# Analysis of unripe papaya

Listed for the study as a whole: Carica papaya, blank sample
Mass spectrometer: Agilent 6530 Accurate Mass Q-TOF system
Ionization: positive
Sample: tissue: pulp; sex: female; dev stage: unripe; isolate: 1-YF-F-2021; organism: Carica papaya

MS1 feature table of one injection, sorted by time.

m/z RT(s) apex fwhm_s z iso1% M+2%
199.060 115 1.9e3 2 - - -
76.031 115 1.8e3 3 - - -
122.049 115 1.7e3 3 - - -
164.059 115 1.7e3 2 - - -
194.034 115 4.8e3 1 - - -
212.066 115 4.0e3 2 - - -
253.098 115 3.3e3 2 - - -
400.134 115 2.3e3 2 - - -
190.061 116 2.2e3 3 - - -
144.056 116 1.7e3 3 - - -
216.077 116 1.6e3 3 - - -
241.070 116 5.0e3 2 - - -
102.045 116 4.4e3 2 - - -
186.066 116 2.4e3 2 - - -
262.092 116 2.0e3 2 - - -
183.040 116 4.3e3 2 - - -
228.077 116 3.9e3 2 - - -
428.164 116 3.6e3 2 - - -
328.096 116 3.1e3 1 - - -
162.065 116 2.7e3 2 - - -
757.163 116 1.8e3 2 - - -
659.193 116 1.7e3 3 1 44 36
498.138 117 1.8e3 3 - - -
200.042 117 5.6e3 2 - - -
432.166 117 3.9e3 5 - - -
529.090 117 1.6e3 3 - - -
235.089 117 3.3e3 4 - - -
216.081 117 1.7e3 4 - - -
228.082 118 4.4e3 4 - - -
256.082 118 3.7e3 5 - - -
354.605 118 3.5e3 2 - - -
462.176 118 3.0e3 5 - - -
150.055 118 2.3e3 2 - - -
182.078 118 2.2e3 3 - - -
208.055 118 2.2e3 3 - - -
232.082 118 1.7e3 4 - - -
183.045 118 4.4e3 2 2 36 -
448.160 118 4.1e3 2 - - -
428.168 118 3.8e3 4 - - -
561.037 118 2.9e3 2 - - -
371.092 118 2.2e3 2 - - -
365.192 118 1.6e3 2 - - -
284.112 118 2.5e3 2 - - -
328.102 118 5.1e3 5 - - -
837.132 118 3.3e3 9 1 33 -
821.155 118 2.3e3 10 - - -
625.121 118 1.8e3 7 - - -
638.219 119 5.2e3 4 1 29 -
183.052 119 3.7e3 1 - - -
462.182 119 3.0e3 2 - - -
126.053 119 1.9e3 3 - - -
229.071 119 5.0e3 2 - - -
102.049 119 4.5e3 6 - - -
262.093 119 2.2e3 3 - - -
362.591 119 2.2e3 2 - - -
98.982 119 1.6e3 4 - - -
534.156 119 1.6e3 5 - - -
457.163 119 3.9e3 6 - - -
102.054 119 3.8e3 2 - - -
164.068 119 2.4e3 2 - - -
81.033 119 2.0e3 2 - - -
155.020 119 1.6e3 4 - - -
218.089 119 4.7e3 1 - - -
144.058 119 3.9e3 3 - - -
104.065 119 2.3e3 4 - - -
115.039 120 4.6e3 2 - - -
614.178 120 2.8e3 4 2 47 -
353.143 120 2.3e3 1 - - -
435.134 120 2.2e3 5 - - -
458.157 120 2.0e3 3 - - -
423.089 120 1.9e3 4 - - -
435.129 120 2.3e3 4 - - -
712.198 120 5.7e3 5 2 61 -
129.059 120 4.3e3 4 - - -
205.102 120 3.8e3 1 - - -
400.138 120 3.6e3 8 1 21 -
652.227 120 3.5e3 4 - - -
777.248 120 3.1e3 4 - - -
687.214 120 3.0e3 3 2 57 -
225.009 120 2.7e3 5 - - -
542.139 120 2.5e3 7 2 41 -
527.158 120 2.1e3 4 - - -
606.189 120 5.4e3 3 2 71 -
705.196 120 4.1e3 4 1 31 -
400.144 120 3.8e3 6 - - -
487.164 120 2.0e3 4 - - -
191.097 120 1.8e3 2 - - -
738.153 120 1.6e3 5 - - -
785.239 120 1.6e3 3 2 48 -
516.159 120 1.6e3 3 - - -
241.070 121 5.8e3 7 - - -
253.103 121 4.3e3 1 - - -
128.060 121 4.0e3 4 - - -
622.166 121 2.9e3 5 1 30 -
254.062 121 2.6e3 4 - - -
867.272 121 2.4e3 4 - - -
666.242 121 2.3e3 3 1 41 -
439.151 121 1.7e3 2 - - -
280.102 121 5.4e3 4 - - -
237.110 121 3.4e3 3 - - -
